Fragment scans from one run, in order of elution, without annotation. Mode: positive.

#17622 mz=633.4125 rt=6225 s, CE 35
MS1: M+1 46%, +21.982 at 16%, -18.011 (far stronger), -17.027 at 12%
221.1444 24
237.1055 29
409.2939 20
540.4038 23
582.4850 14
587.5119 33
599.4456 41
600.5391 19
614.5820 51
615.5087 100

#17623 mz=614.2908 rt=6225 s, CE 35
313.2734 15
365.2263 13
406.4741 14
521.4982 51
535.5530 15
553.4542 24
555.5461 14
567.5981 21
595.4716 100
596.5305 35

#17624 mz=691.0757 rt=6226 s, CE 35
435.3603 36
549.1260 62
598.5239 38
617.9473 59
631.5151 31
644.4399 87
645.6295 30
655.6129 30
672.5745 100
673.4515 44

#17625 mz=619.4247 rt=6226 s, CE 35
221.1676 22
222.1615 21
286.2045 23
287.2055 31
392.4302 25
526.5475 25
582.4958 28
586.5499 31
600.4810 100
601.4316 59

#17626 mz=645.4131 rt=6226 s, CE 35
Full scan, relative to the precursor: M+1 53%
286.0539 16
334.9883 20
349.3548 12
351.1570 9
407.4164 13
587.6600 13
591.4743 17
599.6104 46
617.8491 11
627.5413 100

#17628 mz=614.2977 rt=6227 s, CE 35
299.3066 24
306.9427 23
433.3093 23
499.7276 23
521.4161 36
539.5759 26
555.0599 37
556.4910 29
595.4164 100
596.4485 57

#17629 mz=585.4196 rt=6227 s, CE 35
221.0183 18
222.1694 11
371.2866 9
376.3926 10
404.3380 15
430.2519 10
431.5310 11
492.5100 11
566.5423 100
567.4750 38

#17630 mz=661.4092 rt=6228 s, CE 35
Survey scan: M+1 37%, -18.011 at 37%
221.0934 22
345.1295 48
382.2938 25
391.2719 22
437.2881 34
569.3672 41
597.5096 23
615.5053 100
616.5089 81
643.5058 35

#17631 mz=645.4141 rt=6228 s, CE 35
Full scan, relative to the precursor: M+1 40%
193.1099 13
378.2332 15
391.3478 16
452.2238 15
519.2817 14
585.5146 16
587.6929 45
599.5043 61
627.5660 100
628.5903 19

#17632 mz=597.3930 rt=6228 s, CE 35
285.2133 20
329.0753 36
388.9986 33
429.4938 23
455.4816 42
509.4230 21
537.4303 27
539.3907 88
569.5782 22
579.3685 100

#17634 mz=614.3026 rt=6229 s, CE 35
277.2281 23
440.8819 18
493.4789 19
521.4349 29
557.5605 19
568.2673 19
569.7111 22
585.5444 17
595.5500 71
596.5084 100

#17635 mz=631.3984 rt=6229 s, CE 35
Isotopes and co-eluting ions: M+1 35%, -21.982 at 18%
221.1151 66
440.1968 24
538.4338 27
539.5110 68
595.0467 23
597.9970 81
598.6584 88
612.5214 43
613.4510 100
614.4997 22

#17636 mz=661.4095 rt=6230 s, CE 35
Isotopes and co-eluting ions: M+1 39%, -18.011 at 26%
221.1160 37
286.2662 30
345.2499 39
437.3994 50
569.4691 41
597.5809 36
615.4155 100
616.5477 49
643.5568 39
644.6663 23

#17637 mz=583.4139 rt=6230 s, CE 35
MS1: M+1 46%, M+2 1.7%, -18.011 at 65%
221.1455 9
222.1947 11
288.2245 8
366.4321 11
371.2852 19
376.4628 11
493.4904 8
510.2780 14
566.4448 100
567.3824 24

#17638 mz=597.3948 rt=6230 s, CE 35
248.9827 22
277.2723 17
285.2406 17
441.4570 26
501.5454 16
539.5435 34
555.6609 17
561.3657 22
566.4999 21
579.5621 100

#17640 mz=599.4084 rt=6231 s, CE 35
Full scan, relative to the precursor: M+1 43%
221.1881 11
281.2671 4
299.2268 4
364.2956 5
377.3051 5
415.2905 7
441.3024 6
507.4832 100
563.5750 6
581.4813 34

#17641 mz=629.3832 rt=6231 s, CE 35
221.1838 20
235.1605 16
287.1076 19
440.3604 17
538.4255 23
539.4798 39
597.6983 24
598.4715 100
612.4674 24
613.5236 74

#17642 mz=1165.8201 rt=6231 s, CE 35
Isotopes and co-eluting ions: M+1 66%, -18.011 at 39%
361.6716 16
565.5216 20
600.4822 17
939.8586 14
957.8702 24
1073.0728 29
1073.9474 25
1129.9757 29
1146.8723 27
1147.9209 100

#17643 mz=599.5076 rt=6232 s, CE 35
209.1623 6
221.1055 12
281.2505 7
373.3766 6
377.3322 5
441.3759 8
489.4620 5
507.4682 100
563.4951 7
581.5584 31

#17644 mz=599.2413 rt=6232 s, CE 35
209.1408 5
221.1358 10
233.2002 5
281.2557 6
299.3181 8
377.2896 6
441.4584 8
507.3890 100
563.5706 6
581.4000 44

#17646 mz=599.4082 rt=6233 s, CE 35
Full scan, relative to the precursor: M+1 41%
221.0847 15
281.3478 6
377.4542 6
391.4078 7
415.4193 5
441.4055 5
489.4719 5
507.4968 100
563.4849 6
581.5342 34

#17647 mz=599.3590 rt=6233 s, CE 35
221.1422 13
233.1753 6
391.1661 5
415.3667 6
441.3940 6
489.5500 6
493.4405 6
507.4021 100
563.5154 7
581.5104 35

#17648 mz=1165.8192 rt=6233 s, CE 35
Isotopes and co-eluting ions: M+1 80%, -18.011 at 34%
565.1375 19
931.7070 20
957.9434 22
983.9905 13
1072.2222 20
1073.9506 22
1107.9883 15
1129.6129 27
1146.8557 29
1147.8948 100

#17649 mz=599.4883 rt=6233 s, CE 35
221.1265 16
281.2049 6
364.3405 6
377.2629 5
391.1230 6
441.4411 7
493.4224 7
507.5104 100
563.4619 6
581.4373 31

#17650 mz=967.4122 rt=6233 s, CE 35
444.9601 34
591.3539 17
649.9977 28
705.1053 19
873.6437 22
874.6345 100
875.6746 17
911.8350 39
948.5078 57
949.5344 76

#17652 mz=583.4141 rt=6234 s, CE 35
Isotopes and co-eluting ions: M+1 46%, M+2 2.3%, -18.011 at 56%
209.1395 9
221.1627 24
375.4117 20
403.3364 10
490.4217 16
491.4041 38
509.5685 13
547.5341 17
564.6395 20
565.4958 100

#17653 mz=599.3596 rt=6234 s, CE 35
221.1652 11
259.1735 5
299.2134 5
364.1219 6
391.3769 5
441.2799 7
493.4393 5
507.3964 100
563.4319 5
581.4034 31

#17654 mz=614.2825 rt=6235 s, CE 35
261.2805 43
405.2806 36
508.3786 43
521.4717 39
522.3464 34
539.3782 34
555.7994 37
578.3073 55
595.4284 97
596.3943 100

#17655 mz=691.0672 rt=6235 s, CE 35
299.2226 23
437.1826 22
600.2982 22
618.3002 44
634.1932 84
643.7541 24
644.5044 100
658.4073 32
672.6922 44
673.5304 43

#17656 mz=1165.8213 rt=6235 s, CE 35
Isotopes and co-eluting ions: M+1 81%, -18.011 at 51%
585.5221 6
601.5225 7
860.8208 9
932.0038 7
957.6924 19
1073.6458 48
1074.5453 8
1129.8469 8
1147.9033 100
1148.8621 24

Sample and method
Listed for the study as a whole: Petroselinum crispum, blank sample
Instrument: LTQ-FT (Thermo Fisher Scientific)
Sample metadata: treatment: cultivation shelf grown; cultivar: Paramount; organism: Petroselinum crispum
Project: LC-MS analysis of parsley
Repository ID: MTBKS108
